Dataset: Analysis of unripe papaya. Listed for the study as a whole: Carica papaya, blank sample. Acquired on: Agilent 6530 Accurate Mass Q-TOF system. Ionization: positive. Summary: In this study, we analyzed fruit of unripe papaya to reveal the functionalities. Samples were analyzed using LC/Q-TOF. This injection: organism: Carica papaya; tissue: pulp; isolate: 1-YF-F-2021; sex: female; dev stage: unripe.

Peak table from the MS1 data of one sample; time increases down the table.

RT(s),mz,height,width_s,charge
2071,312.361,2.7e3,11,1
2071,688.166,2.1e3,24,-
2072,361.041,1.9e3,24,-
2072,355.093,1.6e3,3,1
2072,452.321,1.8e3,2,-
2073,359.043,2.7e3,41,-
2073,421.318,2.2e3,16,-
2073,427.367,2.1e3,2,-
2073,570.452,1.6e3,9,1
2074,205.085,1.8e3,11,-
2075,312.359,2.5e3,34,-
2075,130.049,1.8e3,37,-
2075,172.097,2.6e3,3,-
2076,228.195,2.9e3,18,-
2076,488.389,2.1e3,11,1
2076,452.327,1.9e3,2,-
2078,172.098,2.6e3,5,-
2078,595.440,1.6e3,11,-
2078,375.056,1.6e3,19,-
2079,452.343,1.7e3,1,-
2079,658.487,1.6e3,14,-
2080,261.108,2.3e3,11,-
2080,410.367,1.7e3,9,1
2081,526.427,2.0e3,11,-
2081,452.334,1.9e3,5,-
2082,644.472,1.6e3,5,1
2084,59.056,1.6e3,6,-
2084,403.228,2.2e3,2,-
2084,392.286,1.9e3,9,-
2084,530.434,1.7e3,9,-
2085,448.346,1.8e3,18,-
2086,441.295,1.8e3,3,-
2086,421.322,1.8e3,2,-
2087,421.317,1.7e3,1,-
2088,452.326,2.1e3,7,1
2089,673.157,1.9e3,5,1
2089,580.430,2.0e3,5,-
2090,405.297,2.2e3,34,-
2090,482.401,2.3e3,13,-
2090,658.813,1.7e3,14,1
